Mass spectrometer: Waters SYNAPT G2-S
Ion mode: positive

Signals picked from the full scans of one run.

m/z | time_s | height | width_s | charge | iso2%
183.112 | 159 | 3.1e2 | 8 | - | -
191.141 | 159 | 2.5e2 | 6 | - | -
154.982 | 159 | 2.0e2 | 8 | - | -
162.937 | 159 | 1.5e2 | 5 | - | -
109.969 | 159 | 9.6e1 | 4 | - | -
156.041 | 160 | 2.7e2 | 16 | - | -
150.914 | 160 | 2.1e2 | 5 | - | -
158.960 | 160 | 1.2e2 | 5 | - | -
127.956 | 160 | 9.9e1 | 8 | - | -
182.961 | 161 | 2.4e2 | 6 | - | -
201.886 | 161 | 2.4e2 | 11 | - | -
173.077 | 161 | 2.1e2 | 16 | - | -
309.850 | 161 | 1.2e2 | 32 | - | -
152.978 | 161 | 1.2e2 | 7 | - | -
177.127 | 161 | 1.1e2 | 9 | - | -
125.972 | 161 | 6.8e1 | 13 | - | -
219.054 | 161 | 6.6e1 | 9 | - | -
199.181 | 161 | 1.5e2 | 10 | - | -
101.965 | 161 | 1.4e2 | 11 | - | -
142.966 | 162 | 3.0e2 | 16 | - | -
70.941 | 162 | 1.4e2 | 5 | - | -
208.943 | 162 | 8.3e1 | 14 | - | -
94.965 | 163 | 2.1e2 | 6 | - | -
112.970 | 163 | 1.4e2 | 9 | - | -
218.868 | 163 | 1.2e2 | 14 | - | -
280.870 | 163 | 1.2e2 | 13 | - | -
141.002 | 163 | 1.0e2 | 10 | - | -
293.846 | 163 | 9.0e1 | 9 | - | -
99.964 | 163 | 7.5e1 | 10 | - | -
140.994 | 165 | 9.0e1 | 15 | - | -
190.935 | 166 | 3.1e2 | 7 | - | -
155.973 | 166 | 1.4e2 | 14 | - | -
268.910 | 167 | 3.0e2 | 21 | - | -
223.906 | 167 | 1.8e2 | 9 | - | -
184.884 | 167 | 1.4e2 | 23 | - | -
197.126 | 167 | 1.4e2 | 14 | - | -
126.986 | 167 | 1.2e2 | 16 | - | -
173.930 | 167 | 1.0e2 | 7 | - | -
207.985 | 167 | 8.5e1 | 6 | - | -
103.955 | 167 | 8.2e1 | 5 | - | -
190.945 | 167 | 7.6e1 | 3 | - | -
171.148 | 167 | 2.5e2 | 5 | - | -
213.887 | 167 | 1.7e2 | 33 | - | -
154.984 | 167 | 9.7e1 | 7 | - | -
392.814 | 167 | 9.1e1 | 7 | - | -
109.969 | 167 | 8.0e1 | 7 | - | -
194.116 | 168 | 2.8e2 | 11 | - | -
161.011 | 168 | 2.3e2 | 5 | - | -
142.962 | 168 | 2.2e2 | 12 | - | -
114.962 | 168 | 1.5e2 | 3 | - | -
242.886 | 168 | 1.2e2 | 10 | - | -
191.918 | 168 | 1.0e2 | 9 | - | -
116.975 | 169 | 1.9e2 | 9 | - | -
158.973 | 169 | 1.7e2 | 9 | - | -
261.907 | 169 | 1.3e2 | 9 | - | -
191.914 | 169 | 7.2e1 | 11 | - | -
114.970 | 170 | 2.0e2 | 8 | - | -
86.952 | 170 | 1.4e2 | 28 | - | -
263.863 | 170 | 1.2e2 | 9 | - | -
176.984 | 170 | 1.2e2 | 18 | - | -
140.960 | 170 | 1.1e2 | 22 | - | -
258.883 | 171 | 3.1e2 | 6 | - | -
347.813 | 171 | 1.3e2 | 20 | - | -
141.986 | 171 | 1.1e2 | 5 | - | -
131.081 | 171 | 7.6e1 | 13 | - | -
100.957 | 172 | 3.8e2 | 8 | - | -
141.982 | 173 | 3.1e2 | 14 | - | -
114.984 | 173 | 2.2e2 | 9 | - | -
309.936 | 173 | 1.6e2 | 6 | - | -
296.902 | 173 | 1.0e2 | 10 | - | -
195.928 | 173 | 7.5e1 | 11 | - | -
173.871 | 173 | 7.0e1 | 13 | - | -
170.978 | 174 | 2.8e2 | 8 | - | -
136.921 | 174 | 2.4e2 | 7 | - | -
114.966 | 174 | 2.2e2 | 13 | - | -
138.965 | 174 | 1.7e2 | 11 | - | -
98.984 | 174 | 1.4e2 | 8 | - | -
201.861 | 174 | 1.1e2 | 8 | - | -
190.931 | 174 | 9.0e1 | 8 | - | -
268.907 | 174 | 2.3e2 | 8 | - | -
258.887 | 174 | 2.2e2 | 9 | - | -
133.927 | 174 | 1.5e2 | 13 | - | -
173.928 | 174 | 1.2e2 | 10 | - | -
428.037 | 174 | 1.0e2 | 12 | - | -
179.106 | 175 | 1.6e2 | 9 | - | -
162.936 | 175 | 1.2e2 | 7 | - | -
185.891 | 175 | 1.0e2 | 5 | - | -
144.982 | 175 | 8.9e1 | 18 | - | -
141.935 | 178 | 1.8e2 | 8 | - | -
173.078 | 178 | 2.3e2 | 4 | - | -
150.913 | 178 | 1.6e2 | 6 | - | -
223.903 | 178 | 1.5e2 | 6 | - | -
217.860 | 178 | 1.4e2 | 14 | - | -
270.914 | 179 | 1.6e2 | 9 | - | -
138.990 | 179 | 1.3e2 | 24 | - | -
167.915 | 179 | 1.1e2 | 10 | - | -
269.911 | 179 | 1.1e2 | 5 | - | -
278.833 | 179 | 9.5e1 | 11 | - | -
194.938 | 179 | 9.3e1 | 14 | - | -
152.979 | 179 | 8.2e1 | 7 | - | -
